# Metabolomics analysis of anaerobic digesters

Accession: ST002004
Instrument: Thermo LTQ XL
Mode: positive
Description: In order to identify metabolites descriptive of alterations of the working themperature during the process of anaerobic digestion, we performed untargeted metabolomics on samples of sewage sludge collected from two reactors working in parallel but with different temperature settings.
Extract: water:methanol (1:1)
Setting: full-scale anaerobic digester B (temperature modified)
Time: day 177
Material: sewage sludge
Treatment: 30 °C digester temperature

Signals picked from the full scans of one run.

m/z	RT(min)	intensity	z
253.118	8.92	1.5e4	-
59.066	8.92	8.9e3	-
60.044	8.93	2.8e5	-
268.097	8.93	2.5e4	-
325.072	8.93	2.3e4	-
373.244	8.93	2.2e4	-
164.103	8.93	1.5e4	-
251.106	8.95	1.2e4	-
507.327	8.95	1.1e4	-
164.079	8.95	8.2e3	-
64.015	8.96	4.0e5	-
280.128	8.96	1.1e4	-
181.028	8.98	1.5e5	-
138.938	8.98	1.1e4	-
59.053	8.98	1.1e4	-
621.391	8.98	1.0e4	-
164.079	8.98	7.7e3	-
123.091	8.99	3.7e5	-
234.152	8.99	1.4e4	-
288.191	9.02	2.2e4	-
303.210	9.02	8.4e3	-
233.149	9.04	1.9e5	1
165.109	9.04	7.3e4	-
215.139	9.04	1.2e4	-
599.380	9.04	1.0e4	-
178.125	9.05	1.9e4	-
124.095	9.05	8.6e3	-
192.039	9.05	7.9e3	-
140.001	9.07	1.6e5	-
164.113	9.07	2.3e4	-
286.122	9.07	1.7e4	-
136.940	9.08	1.0e5	-
164.117	9.10	1.0e4	-
126.022	9.10	8.5e3	-
221.095	9.11	1.4e4	-
326.068	9.13	2.5e4	-
345.170	9.14	1.3e4	-
139.050	9.14	1.2e4	-
247.166	9.14	9.0e3	-
182.081	9.16	8.5e4	1
153.089	9.16	4.1e4	-
325.072	9.17	2.9e4	-
288.120	9.17	1.0e4	-
104.992	9.19	4.0e4	-
286.107	9.20	2.6e4	-
195.043	9.20	1.3e4	-
98.975	9.20	1.1e4	-
338.967	9.20	8.7e3	-
60.044	9.22	3.3e5	-
203.139	9.22	2.6e5	-
158.012	9.22	2.7e4	-
382.028	9.22	1.1e4	-
179.035	9.22	1.1e4	-
124.086	9.22	9.1e3	-
131.162	9.22	8.2e3	-
306.263	9.23	9.0e3	-
150.058	9.25	9.7e4	-
359.228	9.25	2.4e4	-
455.347	9.25	2.1e4	-
309.095	9.25	1.1e4	-
275.110	9.25	1.1e4	-
171.131	9.25	8.1e3	-
117.113	9.26	6.2e4	-
268.102	9.26	2.4e4	-
330.042	9.26	1.9e4	-
319.136	9.26	1.3e4	-
335.110	9.26	1.1e4	-
326.065	9.28	2.6e4	-
229.154	9.28	1.2e4	-
364.092	9.28	1.1e4	-
165.964	9.28	9.9e3	-
202.969	9.28	8.0e3	-
499.373	9.28	7.8e3	-
411.321	9.29	1.3e4	-
334.197	9.29	9.7e3	-
133.031	9.31	8.0e3	-
170.128	9.32	9.8e4	-
192.141	9.32	7.2e4	-
179.048	9.32	5.9e4	-
297.991	9.32	2.0e4	-
479.276	9.32	1.9e4	-
96.921	9.32	1.6e4	-
223.107	9.32	1.6e4	-
345.213	9.32	1.5e4	-
217.004	9.32	1.4e4	-
294.929	9.32	1.4e4	-
398.002	9.32	1.2e4	-
269.100	9.32	1.0e4	-
241.049	9.32	1.0e4	-
60.044	9.34	3.2e5	-
325.072	9.34	4.3e4	-
309.098	9.34	2.1e4	-
354.941	9.34	1.3e4	-
701.492	9.34	7.9e3	-
112.895	9.35	1.9e4	-
286.120	9.37	3.5e4	-
182.031	9.37	8.6e3	-
286.130	9.37	7.9e3	-
60.044	9.38	3.3e5	-
286.106	9.38	3.0e4	-
166.114	9.38	8.4e3	-
158.996	9.40	7.2e4	-
286.108	9.40	4.3e4	-
304.063	9.40	2.9e4	-
246.144	9.40	1.6e4	-
379.136	9.40	1.1e4	-
74.096	9.41	1.0e5	-
287.036	9.41	6.9e4	-
138.938	9.41	1.9e4	-
206.046	9.41	9.9e3	-
567.328	9.41	9.6e3	-
502.372	9.41	9.3e3	-
120.966	9.43	1.2e5	-
278.955	9.43	2.3e4	-
348.052	9.43	1.7e4	-
363.162	9.43	1.3e4	-
256.964	9.43	1.2e4	-
60.044	9.44	3.2e5	-
196.952	9.44	7.1e4	-
268.096	9.44	2.3e4	-
345.170	9.44	1.9e4	-
223.074	9.44	1.6e4	-
199.180	9.44	1.1e4	-
320.181	9.44	9.7e3	-
256.938	9.44	8.0e3	-
165.109	9.46	9.8e4	-
81.987	9.46	3.8e4	-
286.096	9.46	1.5e4	-
237.090	9.46	1.5e4	-
333.042	9.46	1.3e4	-
324.992	9.46	1.1e4	-
114.893	9.46	9.2e3	-
60.349	9.46	8.9e3	-
219.017	9.47	6.3e4	-
222.004	9.47	2.1e4	-
104.106	9.47	1.1e4	-
391.284	9.47	7.7e3	-
104.992	9.49	4.3e4	-
189.123	9.49	3.2e4	-
112.895	9.49	1.9e4	-
290.170	9.49	1.8e4	-
309.098	9.49	1.8e4	-
262.981	9.49	1.0e4	-
423.162	9.50	1.1e4	-
151.096	9.50	8.4e3	-
260.044	9.52	1.6e4	-
316.985	9.52	1.4e4	-
146.165	9.52	9.7e3	-
270.093	9.52	8.0e3	-
171.149	9.53	4.6e4	-
254.156	9.53	9.7e3	-
192.141	9.55	7.4e4	-
114.091	9.55	2.4e4	-
146.094	9.55	1.5e4	-
286.101	9.55	1.5e4	-
164.099	9.55	1.1e4	-
480.278	9.55	9.4e3	-
309.098	9.56	2.4e4	-
204.141	9.56	2.1e4	-
256.973	9.56	1.9e4	-
240.999	9.56	1.8e4	-
253.118	9.56	1.2e4	-
289.109	9.56	8.9e3	-
60.044	9.58	3.7e5	-
219.133	9.58	1.2e5	1
218.033	9.58	4.9e4	-
180.978	9.58	4.8e4	-
204.015	9.58	1.4e4	-
183.047	9.58	1.3e4	-
163.132	9.58	1.2e4	-
315.031	9.58	1.1e4	-
124.086	9.58	9.4e3	-
430.302	9.58	9.4e3	-
285.973	9.58	7.7e3	-
74.096	9.59	1.4e5	-
220.075	9.59	1.1e4	-
122.964	9.59	8.2e3	-
701.492	9.59	8.2e3	-
136.940	9.61	1.9e5	-
165.109	9.61	1.4e5	-
104.992	9.61	4.1e4	-
288.117	9.61	2.9e4	-
364.284	9.61	2.2e4	1
105.042	9.61	1.4e4	-
218.943	9.61	1.1e4	-
229.154	9.61	8.8e3	-
203.139	9.62	1.9e5	-
274.175	9.62	2.8e4	-
384.081	9.62	2.3e4	-
131.162	9.62	8.6e3	-
524.304	9.62	7.7e3	-
118.086	9.64	3.5e5	-
145.108	9.64	4.5e4	-
86.096	9.64	1.6e4	-
201.026	9.65	3.0e4	-
158.985	9.65	1.2e4	-
406.202	9.65	9.8e3	-
305.087	9.67	1.1e4	-
222.151	9.67	1.0e4	-
320.181	9.68	9.8e3	-
